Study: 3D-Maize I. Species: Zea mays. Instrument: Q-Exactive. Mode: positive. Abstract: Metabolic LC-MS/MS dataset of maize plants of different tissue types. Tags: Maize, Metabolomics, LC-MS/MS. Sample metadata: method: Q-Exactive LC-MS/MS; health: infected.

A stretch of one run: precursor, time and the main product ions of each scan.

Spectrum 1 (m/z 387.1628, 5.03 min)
- 154.9343 | 141
- 155.0724 | 205
- 172.9452 | 679
- 173.0834 | 134
- 190.9532 | 1000
- 254.2525 | 105
- 323.1265 | 159
- 341.1304 | 883
- 342.1388 | 150
- 359.1468 | 136

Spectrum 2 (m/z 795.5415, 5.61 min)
- 81.0711 | 7
- 86.0977 | 25
- 89.0610 | 16
- 95.0867 | 14
- 133.0874 | 8
- 146.9837 | 21
- 184.0733 | 108
- 195.0049 | 14
- 737.4662 | 7
- 795.5432 | 1000

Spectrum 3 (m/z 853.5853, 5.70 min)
- 81.0712 | 8
- 89.0611 | 6
- 95.0860 | 10
- 100.1135 | 6
- 109.1025 | 7
- 184.0756 | 7
- 575.5027 | 22
- 576.5073 | 17
- 577.5230 | 7
- 853.5856 | 1000

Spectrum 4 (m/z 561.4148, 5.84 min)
- 89.0602 | 165
- 133.0859 | 109
- 195.1227 | 97
- 391.3416 | 539
- 392.3449 | 143
- 436.4000 | 1000
- 437.4034 | 336
- 480.4254 | 59
- 481.4291 | 63
- 561.4213 | 98

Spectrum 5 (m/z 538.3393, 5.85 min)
- 89.0602 | 105
- 133.0859 | 66
- 283.2628 | 199
- 284.2665 | 44
- 413.3236 | 1000
- 414.3267 | 284
- 457.3495 | 195
- 458.3530 | 159
- 459.3557 | 33

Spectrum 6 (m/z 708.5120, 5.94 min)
- 383.1402 | 300
- 439.2029 | 598
- 495.2655 | 1000
- 496.2689 | 404
- 551.3280 | 500
- 552.3315 | 232
- 607.3907 | 455
- 608.3937 | 256
- 663.4529 | 379
- 664.4565 | 238

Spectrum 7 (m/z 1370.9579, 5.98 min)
- 383.1402 | 161
- 439.2030 | 491
- 495.2656 | 1000
- 496.2688 | 307
- 551.3279 | 535
- 552.3314 | 186
- 607.3907 | 491
- 608.3939 | 184
- 663.4529 | 759
- 664.4563 | 325

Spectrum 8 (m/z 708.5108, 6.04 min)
- 383.1404 | 219
- 439.2030 | 462
- 495.2655 | 1000
- 496.2689 | 385
- 551.3281 | 510
- 552.3317 | 231
- 607.3909 | 438
- 608.3937 | 238
- 663.4529 | 359
- 664.4563 | 222

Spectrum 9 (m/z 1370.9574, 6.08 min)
- 439.2032 | 394
- 440.2062 | 166
- 495.2656 | 1000
- 496.2688 | 494
- 551.3283 | 624
- 552.3317 | 323
- 607.3907 | 530
- 608.3942 | 313
- 663.4529 | 790
- 664.4571 | 555

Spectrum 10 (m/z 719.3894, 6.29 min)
- 81.0713 | 35
- 87.0454 | 27
- 95.0861 | 45
- 109.1026 | 24
- 120.9679 | 33
- 599.4617 | 127
- 600.4658 | 46
- 621.4855 | 90
- 622.4902 | 41
- 719.3972 | 1000

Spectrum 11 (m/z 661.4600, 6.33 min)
- 109.1016 | 127
- 195.1022 | 57
- 349.1994 | 55
- 405.2239 | 137
- 439.2040 | 89
- 489.3543 | 159
- 495.2662 | 176
- 551.3288 | 146
- 607.3902 | 111
- 661.4635 | 1000

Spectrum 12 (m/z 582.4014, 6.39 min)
- 88.0771 | 91
- 282.2790 | 745
- 283.2849 | 287
- 325.3211 | 264
- 326.3336 | 82
- 343.3311 | 167
- 344.3350 | 115
- 563.5613 | 51
- 564.5546 | 75
- 582.4018 | 1000

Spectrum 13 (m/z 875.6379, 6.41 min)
- 87.0454 | 10
- 89.0607 | 10
- 109.1023 | 9
- 133.0880 | 8
- 479.2609 | 75
- 480.2700 | 12
- 538.0712 | 9
- 678.0864 | 11
- 737.1574 | 11
- 875.6370 | 1000

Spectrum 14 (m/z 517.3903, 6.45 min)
- 83.0869 | 89
- 85.1018 | 154
- 97.1027 | 92
- 105.0009 | 1000
- 106.9975 | 32
- 123.0125 | 89
- 165.0913 | 187
- 251.0483 | 38
- 331.1977 | 64
- 363.1776 | 71

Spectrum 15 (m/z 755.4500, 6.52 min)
- 81.0713 | 55
- 86.0979 | 73
- 95.0870 | 57
- 156.9658 | 171
- 184.0732 | 1000
- 325.2111 | 190
- 453.2378 | 93
- 475.2191 | 176
- 599.5020 | 124
- 755.4596 | 670

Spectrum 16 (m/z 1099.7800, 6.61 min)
- 105.0018 | 34
- 313.1806 | 941
- 314.1895 | 131
- 315.1831 | 34
- 527.9063 | 34
- 553.3893 | 1000
- 554.3925 | 402
- 555.3988 | 64
- 569.3639 | 701
- 570.3660 | 201

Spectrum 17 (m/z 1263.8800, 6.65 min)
- 95.0862 | 131
- 134.9818 | 959
- 313.1803 | 522
- 553.3894 | 570
- 554.3922 | 195
- 599.5023 | 194
- 621.4849 | 1000
- 622.4868 | 479
- 733.4765 | 875
- 734.4788 | 390

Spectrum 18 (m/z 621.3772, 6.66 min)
- 263.2022 | 54
- 313.1287 | 37
- 313.1805 | 1000
- 314.1840 | 197
- 315.1820 | 34
- 553.3895 | 918
- 554.3929 | 419
- 555.3922 | 88

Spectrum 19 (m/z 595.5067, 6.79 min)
- 299.1981 | 158
- 300.2008 | 33
- 317.2084 | 1000
- 318.2118 | 215
- 595.5073 | 383

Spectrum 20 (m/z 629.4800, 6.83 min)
- 81.0712 | 56
- 83.0870 | 41
- 95.0861 | 69
- 109.1028 | 52
- 281.2478 | 131
- 317.2087 | 122
- 335.2639 | 40
- 351.2140 | 1000
- 352.2177 | 229
- 373.2420 | 67

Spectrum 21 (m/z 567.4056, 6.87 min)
- 81.0712 | 119
- 95.0870 | 118
- 121.1023 | 106
- 277.2201 | 177
- 295.2319 | 136
- 313.1805 | 904
- 314.1834 | 246
- 327.1966 | 923
- 328.2054 | 241
- 567.4026 | 1000

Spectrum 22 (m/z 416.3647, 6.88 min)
- 122.0729 | 32
- 150.0676 | 320
- 151.0754 | 1000
- 152.0804 | 139
- 164.0831 | 39
- 177.0910 | 48
- 191.1065 | 320
- 192.1102 | 59
- 416.3647 | 822

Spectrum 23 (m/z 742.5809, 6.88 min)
- 95.0871 | 60
- 184.0733 | 561
- 250.2533 | 75
- 262.2266 | 52
- 262.2528 | 1000
- 263.2563 | 209
- 280.2684 | 66
- 544.5079 | 185
- 545.5139 | 72
- 562.5191 | 79

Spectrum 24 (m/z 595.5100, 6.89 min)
- 81.0712 | 50
- 85.1027 | 51
- 95.0869 | 54
- 109.1027 | 42
- 299.1976 | 109
- 315.1952 | 34
- 317.1742 | 44
- 317.2086 | 1000
- 318.2117 | 218
- 595.5106 | 324

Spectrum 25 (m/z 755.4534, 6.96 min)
- 86.0972 | 65
- 156.9639 | 283
- 184.0733 | 745
- 196.9952 | 79
- 325.2111 | 311
- 326.2210 | 65
- 453.2381 | 154
- 475.2192 | 289
- 476.2234 | 72
- 755.4590 | 1000

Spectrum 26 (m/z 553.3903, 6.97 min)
- 95.0868 | 71
- 97.1024 | 83
- 109.1024 | 47
- 142.9387 | 141
- 199.1335 | 180
- 264.2719 | 39
- 311.2938 | 222
- 313.1804 | 1000
- 314.1853 | 205
- 553.3875 | 610

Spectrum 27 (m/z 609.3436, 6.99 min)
- 81.0712 | 68
- 95.0870 | 69
- 97.1024 | 27
- 109.1023 | 26
- 165.0933 | 96
- 255.2352 | 24
- 283.2679 | 252
- 311.2979 | 46
- 333.2094 | 26
- 609.3406 | 1000

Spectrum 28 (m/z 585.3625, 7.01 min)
- 281.2469 | 65
- 295.1754 | 38
- 312.1778 | 78
- 313.1804 | 1000
- 314.1837 | 192
- 345.1130 | 39
- 345.1525 | 871
- 346.1554 | 177
- 347.1494 | 77
- 585.3649 | 162

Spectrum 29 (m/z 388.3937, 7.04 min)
- 91.0547 | 466
- 92.0582 | 37
- 155.0716 | 17
- 296.3011 | 18
- 296.3307 | 258
- 297.3346 | 78
- 388.3935 | 1000

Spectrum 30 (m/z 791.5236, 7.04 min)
- 81.0709 | 32
- 95.0869 | 60
- 198.9741 | 310
- 493.3947 | 26
- 511.2869 | 150
- 512.3008 | 21
- 535.2888 | 191
- 536.3018 | 80
- 615.5014 | 25
- 791.5257 | 1000

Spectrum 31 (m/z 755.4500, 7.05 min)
- 156.9659 | 284
- 184.0733 | 692
- 196.9975 | 68
- 262.2573 | 75
- 325.2112 | 309
- 453.2376 | 135
- 475.2186 | 282
- 476.2234 | 77
- 599.5031 | 71
- 755.4583 | 1000

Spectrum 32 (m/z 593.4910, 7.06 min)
- 81.0710 | 41
- 95.0870 | 43
- 142.9386 | 327
- 264.2681 | 156
- 315.1585 | 56
- 315.1925 | 1000
- 316.1960 | 227
- 593.4903 | 241

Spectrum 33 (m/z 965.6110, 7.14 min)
- 85.0292 | 26
- 405.1434 | 36
- 519.3025 | 91
- 525.3467 | 29
- 645.2587 | 26
- 681.3451 | 260
- 682.3661 | 102
- 687.4049 | 112
- 688.4113 | 41
- 965.6151 | 1000

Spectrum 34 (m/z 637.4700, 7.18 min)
- 81.0713 | 112
- 95.0870 | 136
- 109.1027 | 115
- 283.2628 | 330
- 310.3103 | 235
- 311.2999 | 228
- 335.2573 | 151
- 341.3046 | 146
- 353.3599 | 99
- 637.4786 | 1000

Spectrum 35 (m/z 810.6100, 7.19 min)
- 81.0710 | 16
- 95.0865 | 16
- 117.0921 | 16
- 184.0731 | 179
- 262.2533 | 55
- 313.2790 | 34
- 335.2623 | 28
- 341.3085 | 14
- 500.3236 | 15
- 810.6054 | 1000

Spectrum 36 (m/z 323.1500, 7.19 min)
- 87.0451 | 14
- 91.9255 | 24
- 95.0864 | 16
- 109.1025 | 14
- 140.9612 | 16
- 154.9267 | 13
- 172.0983 | 13
- 251.1250 | 120
- 323.1465 | 1000

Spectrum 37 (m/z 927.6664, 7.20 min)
- 79.0556 | 223
- 81.0711 | 110
- 91.0553 | 99
- 93.0710 | 189
- 333.2067 | 83
- 649.4568 | 212
- 841.6008 | 111
- 861.4929 | 333
- 909.6733 | 87
- 927.6702 | 1000

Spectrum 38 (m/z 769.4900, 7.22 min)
- 81.0713 | 54
- 86.0977 | 51
- 95.0868 | 61
- 109.1027 | 52
- 176.9943 | 40
- 184.0733 | 378
- 195.0029 | 1000
- 575.5017 | 91
- 576.5154 | 40
- 597.4970 | 49

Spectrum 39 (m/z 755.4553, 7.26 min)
- 124.9392 | 75
- 156.9638 | 306
- 184.0733 | 621
- 196.9948 | 76
- 325.2113 | 378
- 326.2148 | 83
- 453.2378 | 201
- 475.2189 | 364
- 476.2229 | 87
- 755.4574 | 1000

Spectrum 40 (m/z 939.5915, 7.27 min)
- 81.0712 | 97
- 95.0870 | 101
- 347.0997 | 39
- 497.3152 | 49
- 521.3144 | 96
- 659.3736 | 143
- 683.3608 | 258
- 684.3706 | 44
- 777.5638 | 36
- 939.5980 | 1000

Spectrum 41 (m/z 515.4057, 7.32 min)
- 96.9916 | 13
- 119.0087 | 13
- 138.0704 | 14
- 163.7989 | 15
- 165.0933 | 95
- 447.7344 | 15
- 483.3812 | 390
- 484.3843 | 162
- 515.4056 | 1000

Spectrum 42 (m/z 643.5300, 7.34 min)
- 95.0866 | 38
- 275.2032 | 34
- 295.2660 | 30
- 309.2842 | 201
- 365.1864 | 48
- 365.2297 | 1000
- 366.2328 | 184
- 576.5088 | 103
- 643.5276 | 373

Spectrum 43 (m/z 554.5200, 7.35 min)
- 81.0712 | 68
- 252.2689 | 223
- 264.2428 | 58
- 264.2683 | 1000
- 265.2730 | 195
- 282.2788 | 105
- 515.4167 | 94
- 518.4985 | 42
- 536.5088 | 62
- 538.5292 | 78

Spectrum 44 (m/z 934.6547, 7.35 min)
- 81.0711 | 33
- 313.2737 | 202
- 337.2794 | 87
- 339.2952 | 71
- 575.5128 | 66
- 577.5302 | 68
- 731.4578 | 98
- 866.6693 | 1000
- 867.6717 | 652
- 868.6774 | 129

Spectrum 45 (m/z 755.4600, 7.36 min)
- 86.0978 | 73
- 156.9638 | 330
- 184.0733 | 645
- 196.9953 | 111
- 325.2109 | 321
- 326.2141 | 72
- 453.2375 | 164
- 475.2196 | 329
- 476.2227 | 73
- 755.4590 | 1000

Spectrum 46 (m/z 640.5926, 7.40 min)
- 81.0713 | 78
- 85.1021 | 45
- 95.0861 | 85
- 109.1026 | 63
- 255.2361 | 199
- 283.2631 | 1000
- 284.2668 | 201
- 311.2940 | 166
- 363.2218 | 53
- 640.5921 | 216

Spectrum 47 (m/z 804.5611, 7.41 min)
- 81.0714 | 159
- 86.0970 | 259
- 95.0870 | 159
- 146.9817 | 694
- 519.3038 | 195
- 525.3498 | 143
- 621.4876 | 205
- 622.5016 | 147
- 745.4957 | 126
- 804.5630 | 1000

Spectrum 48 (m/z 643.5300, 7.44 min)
- 81.0712 | 46
- 95.0868 | 40
- 281.2517 | 41
- 309.2787 | 267
- 310.2874 | 45
- 365.2296 | 1000
- 366.2334 | 232
- 643.5267 | 349

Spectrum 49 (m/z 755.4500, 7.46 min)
- 86.0977 | 64
- 124.9392 | 67
- 156.9636 | 366
- 184.0733 | 736
- 196.9952 | 96
- 325.2112 | 357
- 326.2149 | 74
- 453.2369 | 182
- 475.2189 | 375
- 755.4580 | 1000

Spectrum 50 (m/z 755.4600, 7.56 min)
- 124.9391 | 67
- 156.9637 | 275
- 184.0734 | 509
- 196.9955 | 88
- 325.2114 | 322
- 326.2142 | 67
- 453.2381 | 156
- 475.2191 | 287
- 476.2327 | 79
- 755.4581 | 1000

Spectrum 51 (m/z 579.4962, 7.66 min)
- 81.0712 | 17
- 95.0868 | 26
- 164.9212 | 26
- 173.9216 | 13
- 415.9584 | 14
- 442.7072 | 16
- 458.1906 | 15
- 468.7007 | 16
- 579.4960 | 1000

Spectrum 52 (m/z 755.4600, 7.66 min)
- 86.0971 | 64
- 156.9637 | 304
- 184.0733 | 602
- 196.9981 | 74
- 325.2113 | 366
- 326.2207 | 80
- 453.2371 | 178
- 475.2191 | 348
- 476.2230 | 88
- 755.4595 | 1000

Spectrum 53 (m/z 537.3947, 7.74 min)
- 369.2077 | 8
- 537.3946 | 1000

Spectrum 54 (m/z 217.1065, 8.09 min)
- 86.0614 | 225
- 87.0447 | 457
- 101.0613 | 277
- 111.0458 | 313
- 155.0703 | 916
- 158.0812 | 625
- 172.9545 | 248
- 173.0812 | 449
- 194.9437 | 892
- 217.1060 | 1000

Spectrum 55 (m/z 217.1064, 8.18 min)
- 86.0613 | 164
- 87.0454 | 240
- 111.0443 | 319
- 155.0702 | 910
- 157.0283 | 226
- 158.0811 | 373
- 172.9541 | 191
- 173.0810 | 380
- 194.9434 | 1000
- 217.1059 | 708

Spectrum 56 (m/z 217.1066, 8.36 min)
- 87.0455 | 153
- 111.0443 | 236
- 155.0702 | 472
- 158.0811 | 179
- 173.0814 | 249
- 193.9498 | 93
- 194.9437 | 1000
- 195.9468 | 108
- 212.9542 | 169
- 217.1098 | 515

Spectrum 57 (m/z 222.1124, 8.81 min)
- 113.9651 | 148
- 119.0495 | 304
- 132.9606 | 146
- 155.9747 | 1000
- 156.9828 | 330
- 159.9694 | 204
- 177.9591 | 625
- 178.1229 | 356
- 200.9725 | 835
- 222.1160 | 677

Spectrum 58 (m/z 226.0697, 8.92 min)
- 90.9771 | 775
- 155.0599 | 233
- 158.0811 | 1000
- 165.0424 | 421
- 170.0838 | 471
- 181.9533 | 249
- 184.9714 | 162
- 203.9413 | 238
- 208.0635 | 404
- 208.9472 | 180

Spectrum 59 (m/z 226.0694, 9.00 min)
- 90.9772 | 366
- 155.0593 | 143
- 158.0811 | 1000
- 159.0868 | 112
- 163.9423 | 58
- 165.0421 | 188
- 170.0813 | 216
- 180.0683 | 117
- 203.9406 | 59
- 208.0606 | 194
